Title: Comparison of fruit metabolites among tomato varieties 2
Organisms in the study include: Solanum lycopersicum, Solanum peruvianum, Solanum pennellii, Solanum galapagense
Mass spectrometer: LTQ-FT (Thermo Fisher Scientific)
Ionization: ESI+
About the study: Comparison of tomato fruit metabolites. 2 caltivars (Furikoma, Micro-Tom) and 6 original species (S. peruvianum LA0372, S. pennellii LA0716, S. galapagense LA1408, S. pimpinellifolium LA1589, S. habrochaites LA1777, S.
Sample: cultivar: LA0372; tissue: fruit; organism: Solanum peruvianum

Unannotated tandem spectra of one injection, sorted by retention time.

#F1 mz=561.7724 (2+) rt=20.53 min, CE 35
vs [over 50%]: 474.3061, 474.9561, 533.3734 | s [15 to 50%]: 399.1737, 400.4547, 432.2522, 465.2719, 543.2667, 546.0733, 548.6060

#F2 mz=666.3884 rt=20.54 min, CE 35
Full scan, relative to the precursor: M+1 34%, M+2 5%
vs [over 50%]: 606.3096 | m [4 to 15%]: 648.3625 | w [up to 4%]: 255.3097, 273.2477, 435.2078, 507.2263, 519.2503, 545.3654, 577.2001, 588.4362

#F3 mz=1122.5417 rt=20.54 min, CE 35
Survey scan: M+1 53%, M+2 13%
vs [over 50%]: 1062.3894 | s [15 to 50%]: 444.3739, 1104.4403 | m [4 to 15%]: 426.2762, 606.4281, 900.3032, 930.3621, 990.3271 | w [up to 4%]: 504.2950, 666.3009

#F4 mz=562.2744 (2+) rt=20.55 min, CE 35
vs [over 50%]: 533.5167, 548.6312 | s [15 to 50%]: 400.2241, 474.7825, 475.5927, 541.9269, 544.1578, 553.2923, 768.5783 | m [4 to 15%]: 856.4848

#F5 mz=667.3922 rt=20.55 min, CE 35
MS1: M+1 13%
vs [over 50%]: 607.3012 | m [4 to 15%]: 649.3326 | w [up to 4%]: 274.2917, 508.2593, 520.3235, 546.3497, 577.5654, 578.3661, 589.4939

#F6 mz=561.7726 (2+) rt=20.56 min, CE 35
vs [over 50%]: 474.1489, 533.2674 | s [15 to 50%]: 399.3995, 400.3597, 475.0340, 518.0091, 531.4641, 543.3644, 548.7026, 712.0745

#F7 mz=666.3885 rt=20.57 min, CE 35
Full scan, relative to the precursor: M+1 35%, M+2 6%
vs [over 50%]: 606.4044 | m [4 to 15%]: 577.2608, 648.3373 | w [up to 4%]: 273.2493, 435.3486, 507.3478, 519.2280, 545.2879, 588.3399

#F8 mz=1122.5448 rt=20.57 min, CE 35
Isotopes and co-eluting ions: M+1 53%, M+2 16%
vs [over 50%]: 1062.3406 | s [15 to 50%]: 444.2863, 1104.5076 | m [4 to 15%]: 504.3334, 606.4448, 930.3717, 972.5317, 990.3326 | w [up to 4%]: 426.3635, 666.2506

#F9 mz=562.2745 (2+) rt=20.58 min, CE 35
vs [over 50%]: 533.4974, 548.7335 | s [15 to 50%]: 399.5016, 400.3686, 474.5891, 475.4527, 544.2791, 549.5112 | m [4 to 15%]: 499.3736, 553.3755

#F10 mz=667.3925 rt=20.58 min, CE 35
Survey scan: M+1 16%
vs [over 50%]: 607.2661 | m [4 to 15%]: 649.2984 | w [up to 4%]: 436.3155, 508.3684, 546.3796, 578.1910, 589.3714

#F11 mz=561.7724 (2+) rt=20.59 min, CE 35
vs [over 50%]: 399.3314, 432.1883, 474.3545, 475.0675, 531.3870 | s [15 to 50%]: 398.4213, 400.3654, 533.3009, 543.2681, 767.9078

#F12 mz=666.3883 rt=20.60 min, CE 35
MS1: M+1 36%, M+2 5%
vs [over 50%]: 606.3157 | m [4 to 15%]: 648.3121 | w [up to 4%]: 255.2283, 273.1227, 435.1985, 507.2226, 519.1914, 545.3044, 577.1657, 588.4247

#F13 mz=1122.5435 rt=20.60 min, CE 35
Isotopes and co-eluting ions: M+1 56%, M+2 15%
vs [over 50%]: 1062.3608 | s [15 to 50%]: 444.3460, 1104.4088 | m [4 to 15%]: 426.4053, 504.2448, 606.2971, 930.4373, 972.3915, 990.3900 | w [up to 4%]: 486.3335

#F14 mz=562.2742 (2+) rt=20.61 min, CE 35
vs [over 50%]: 474.6604, 548.9092 | s [15 to 50%]: 533.2869, 534.0847, 544.3442 | m [4 to 15%]: 330.0000, 400.0829, 484.3059, 531.8351, 856.4073

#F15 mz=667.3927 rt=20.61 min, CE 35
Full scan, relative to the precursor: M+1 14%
vs [over 50%]: 607.2561 | m [4 to 15%]: 649.3900 | w [up to 4%]: 436.3819, 508.1609, 546.3509, 578.3666, 589.5618

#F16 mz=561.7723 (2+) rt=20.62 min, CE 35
vs [over 50%]: 399.1656, 432.1733, 533.3483, 548.6490 | s [15 to 50%]: 471.3502, 474.2928, 474.9735, 511.7453, 543.2672, 549.8253

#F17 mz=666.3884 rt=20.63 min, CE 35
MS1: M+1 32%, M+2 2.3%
vs [over 50%]: 606.3450 | m [4 to 15%]: 648.2862 | w [up to 4%]: 273.2664, 435.3192, 519.2248, 545.3317, 577.2427

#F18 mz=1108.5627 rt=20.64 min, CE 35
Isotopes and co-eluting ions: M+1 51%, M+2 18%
vs [over 50%]: 1048.4001 | m [4 to 15%]: 1030.4758, 1090.5352 | w [up to 4%]: 412.4767, 430.3210, 1001.3507

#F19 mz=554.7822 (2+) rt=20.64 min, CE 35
vs [over 50%]: 536.3752, 540.2796, 542.5536, 691.0194 | s [15 to 50%]: 468.1362, 518.2313, 539.3521, 546.1967, 577.0143, 747.8950

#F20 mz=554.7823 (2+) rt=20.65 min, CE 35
vs [over 50%]: 536.2316, 691.3698 | s [15 to 50%]: 392.4403, 458.1724, 464.8319, 500.3065, 518.0085, 534.4266, 540.2744, 702.3305

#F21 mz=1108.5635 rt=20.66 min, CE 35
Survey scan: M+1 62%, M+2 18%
vs [over 50%]: 1048.4612 | m [4 to 15%]: 1030.4893, 1090.4297 | w [up to 4%]: 412.3221, 430.3373, 592.4867, 1001.3086

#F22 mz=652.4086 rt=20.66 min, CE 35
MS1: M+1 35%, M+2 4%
vs [over 50%]: 592.3862 | m [4 to 15%]: 545.3437, 574.4426, 634.3976 | w [up to 4%]: 435.3383

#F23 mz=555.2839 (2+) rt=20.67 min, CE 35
vs [over 50%]: 393.2273, 536.9913, 538.2001, 540.5793 | s [15 to 50%]: 394.4110, 407.3127, 412.0742, 519.2989, 533.0598, 692.2795

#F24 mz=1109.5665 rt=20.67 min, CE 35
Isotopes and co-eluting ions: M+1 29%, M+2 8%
vs [over 50%]: 1049.5476 | m [4 to 15%]: 1031.6328, 1048.5702, 1091.5212 | w [up to 4%]: 1001.7649, 1002.4631, 1030.8804

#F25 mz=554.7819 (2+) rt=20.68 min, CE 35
vs [over 50%]: 518.1904, 534.4079, 536.1070, 537.1699 | s [15 to 50%]: 451.5113, 498.1860, 576.1389, 576.8165, 632.3548, 691.2254

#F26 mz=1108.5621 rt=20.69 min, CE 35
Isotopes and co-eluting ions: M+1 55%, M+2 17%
vs [over 50%]: 1048.4543 | m [4 to 15%]: 1030.4196, 1090.4077 | w [up to 4%]: 412.4323, 430.4092, 1001.4031

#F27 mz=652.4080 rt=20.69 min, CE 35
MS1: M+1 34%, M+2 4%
vs [over 50%]: 592.4106 | m [4 to 15%]: 545.3741, 574.4452, 634.3335 | w [up to 4%]: 255.1718, 435.2682

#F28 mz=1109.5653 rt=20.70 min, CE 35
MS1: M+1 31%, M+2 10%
vs [over 50%]: 1049.3887 | m [4 to 15%]: 1031.5219, 1091.5579 | w [up to 4%]: 1002.3376

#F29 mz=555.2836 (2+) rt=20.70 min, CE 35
vs [over 50%]: 537.2425, 538.3735 | s [15 to 50%]: 271.4495, 394.4581, 483.0673, 501.2193, 510.1095, 519.1984, 531.1410, 540.4471

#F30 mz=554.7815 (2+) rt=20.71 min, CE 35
vs [over 50%]: 536.3027, 691.5775 | s [15 to 50%]: 393.2164, 505.0831, 518.2937, 528.3488, 542.6363, 548.1808, 690.6356, 748.8698

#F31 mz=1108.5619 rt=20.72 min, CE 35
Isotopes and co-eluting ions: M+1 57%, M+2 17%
vs [over 50%]: 1048.4270 | m [4 to 15%]: 1030.3934, 1090.4858 | w [up to 4%]: 412.4518, 430.3527, 1001.2595

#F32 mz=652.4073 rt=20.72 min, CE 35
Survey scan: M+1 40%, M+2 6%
vs [over 50%]: 592.4086 | m [4 to 15%]: 545.2830, 574.3559, 634.3049 | w [up to 4%]: 435.2201, 563.2614, 577.2227

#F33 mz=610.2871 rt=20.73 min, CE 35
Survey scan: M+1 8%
vs [over 50%]: 398.2369, 448.1664, 449.2264 | s [15 to 50%]: 195.0924, 397.2581, 578.2634 | m [4 to 15%]: 366.3217, 369.2142, 437.2997, 592.2861

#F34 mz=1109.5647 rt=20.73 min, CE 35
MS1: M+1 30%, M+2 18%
vs [over 50%]: 1049.4946 | s [15 to 50%]: 1048.5718 | m [4 to 15%]: 1030.4971, 1031.5129, 1091.4282 | w [up to 4%]: 412.3408, 430.4125, 1002.4377, 1051.5593, 1090.4906

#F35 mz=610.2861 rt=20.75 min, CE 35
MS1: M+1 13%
vs [over 50%]: 398.2531, 449.2325 | s [15 to 50%]: 397.2596, 448.2274, 578.3582 | m [4 to 15%]: 195.1273, 366.2791, 369.2420, 436.4362, 437.2602

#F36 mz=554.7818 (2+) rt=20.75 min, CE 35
vs [over 50%]: 536.3227, 632.6761, 691.4595 | s [15 to 50%]: 490.4321, 518.2354, 519.2101, 537.3594, 542.5499, 576.2138, 690.4700

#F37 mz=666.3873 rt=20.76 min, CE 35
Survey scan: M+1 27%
vs [over 50%]: 606.3111 | m [4 to 15%]: 577.2405, 648.3809 | w [up to 4%]: 255.1770, 273.3134, 435.2529, 507.2588, 519.3374, 545.2951, 588.4319

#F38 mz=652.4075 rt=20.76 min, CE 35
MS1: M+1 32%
vs [over 50%]: 592.4033 | m [4 to 15%]: 545.2523, 574.3914, 634.3049

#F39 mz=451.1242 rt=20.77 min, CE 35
vs [over 50%]: 289.0970 | m [4 to 15%]: 419.7851, 433.1684 | w [up to 4%]: 286.1623, 330.9211, 355.1406, 369.3509, 385.2411, 433.8736, 437.1185

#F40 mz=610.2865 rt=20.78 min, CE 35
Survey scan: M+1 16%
vs [over 50%]: 398.2460, 448.1443, 449.1641 | s [15 to 50%]: 397.2025, 578.3980 | m [4 to 15%]: 195.0795, 366.3130, 369.2411, 436.0950, 437.1601

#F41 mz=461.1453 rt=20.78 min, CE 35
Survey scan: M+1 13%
vs [over 50%]: 443.1688 | m [4 to 15%]: 147.0313, 284.2480, 309.0430, 314.0197, 373.2919, 417.4547, 425.1982, 437.2647, 451.9217

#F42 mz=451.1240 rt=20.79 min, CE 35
vs [over 50%]: 289.0909 | m [4 to 15%]: 419.8434, 433.0829 | w [up to 4%]: 229.2164, 384.7336, 397.6729, 413.2580, 415.4742, 433.9644, 442.0195

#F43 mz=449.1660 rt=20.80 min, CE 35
vs [over 50%]: 287.1198, 430.8082, 431.4482 | s [15 to 50%]: 273.3285, 305.0637, 402.8933, 411.8641, 413.3002, 432.1044, 433.3800

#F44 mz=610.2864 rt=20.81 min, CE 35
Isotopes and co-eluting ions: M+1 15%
vs [over 50%]: 398.2219, 448.1794, 449.2464 | s [15 to 50%]: 397.2217, 578.3607 | m [4 to 15%]: 195.0385, 365.3020, 366.1858, 369.3445, 437.2455

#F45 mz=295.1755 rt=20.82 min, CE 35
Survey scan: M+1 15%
vs [over 50%]: 250.2044 | s [15 to 50%]: 97.0932, 115.1164, 127.1047, 145.0054, 163.0813, 241.2770, 249.0739, 259.1036, 277.1522

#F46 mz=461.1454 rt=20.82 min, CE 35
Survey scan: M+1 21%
vs [over 50%]: 314.2163, 443.3781 | s [15 to 50%]: 308.9156, 425.1283, 442.7499, 452.2364 | m [4 to 15%]: 210.8858, 370.8675, 380.9397, 416.2376

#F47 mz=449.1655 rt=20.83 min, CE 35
vs [over 50%]: 196.1281, 430.3193, 431.4282 | s [15 to 50%]: 194.9382, 269.1313, 287.1458, 288.2226, 358.9349, 419.1466, 432.4209

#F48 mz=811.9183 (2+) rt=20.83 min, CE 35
vs [over 50%]: 737.4370 | s [15 to 50%]: 680.6833, 736.6082, 788.8165 | m [4 to 15%]: 666.8334, 680.0214, 723.3718, 789.4362, 794.1830, 1166.4943

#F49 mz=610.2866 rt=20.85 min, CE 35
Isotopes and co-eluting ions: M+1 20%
vs [over 50%]: 398.3265, 448.2042, 449.1912 | s [15 to 50%]: 195.1137, 397.2783, 578.2925 | m [4 to 15%]: 236.2399, 366.2015, 369.2820, 437.1846

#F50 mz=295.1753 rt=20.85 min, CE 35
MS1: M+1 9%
vs [over 50%]: 145.1058, 162.9866, 249.0924, 250.0898 | s [15 to 50%]: 115.0735, 127.1133, 240.9284, 259.1253, 276.9810 | m [4 to 15%]: 286.2873

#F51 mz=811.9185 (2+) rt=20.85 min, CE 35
vs [over 50%]: 680.5396, 737.3518 | s [15 to 50%]: 723.3808, 736.6564, 738.0287, 788.8493, 1166.5172 | m [4 to 15%]: 666.9323, 794.0316, 1165.6079

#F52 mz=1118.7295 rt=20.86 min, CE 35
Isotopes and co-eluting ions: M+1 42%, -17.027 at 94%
vs [over 50%]: 1058.4020 | s [15 to 50%]: 602.4660, 764.4963, 824.6464, 964.5786, 1096.5168 | m [4 to 15%]: 594.8363, 908.7446, 1005.4604, 1100.4766

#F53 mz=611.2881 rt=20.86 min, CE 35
vs [over 50%]: 398.2844, 399.2821, 449.2379, 450.3297 | s [15 to 50%]: 397.2576, 448.2045, 579.3510, 593.4153 | m [4 to 15%]: 195.1125, 367.2865

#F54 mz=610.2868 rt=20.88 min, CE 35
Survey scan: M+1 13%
vs [over 50%]: 397.2618, 398.2593, 449.2261 | s [15 to 50%]: 448.2898, 578.1569 | m [4 to 15%]: 195.1674, 366.2210, 369.2647, 437.3120, 592.3495

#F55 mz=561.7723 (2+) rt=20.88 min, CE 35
vs [over 50%]: 474.3964, 533.4240, 548.6622 | s [15 to 50%]: 347.2525, 465.5416, 475.4075, 543.4869, 549.7474, 768.0470 | m [4 to 15%]: 399.1286

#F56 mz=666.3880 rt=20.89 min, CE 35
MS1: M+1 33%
vs [over 50%]: 606.2842 | m [4 to 15%]: 577.3000, 648.3661 | w [up to 4%]: 255.3165, 273.2354, 435.2241, 507.1227, 519.2172, 545.2980

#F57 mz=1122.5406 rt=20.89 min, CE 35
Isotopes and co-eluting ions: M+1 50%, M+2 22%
vs [over 50%]: 1062.3322 | s [15 to 50%]: 444.3360, 1104.5481 | m [4 to 15%]: 426.3624, 504.2787, 606.2147, 930.3602, 990.2715 | w [up to 4%]: 900.3462, 972.6825

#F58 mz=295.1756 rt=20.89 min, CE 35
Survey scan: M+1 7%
vs [over 50%]: 115.1042, 240.9780, 250.0613, 259.1181 | s [15 to 50%]: 126.9537, 145.0747, 163.0734, 223.0229, 249.0617, 277.0908

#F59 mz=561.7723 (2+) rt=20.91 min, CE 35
vs [over 50%]: 474.5232, 533.4357 | s [15 to 50%]: 432.3303, 449.1882, 512.6690, 543.0659, 548.8314 | m [4 to 15%]: 475.3878, 480.4912, 711.2296

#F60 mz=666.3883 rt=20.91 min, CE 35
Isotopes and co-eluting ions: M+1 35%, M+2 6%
vs [over 50%]: 606.3304 | m [4 to 15%]: 648.4468 | w [up to 4%]: 273.2969, 435.2862, 507.3680, 519.3232, 545.4509, 577.3648, 588.3488
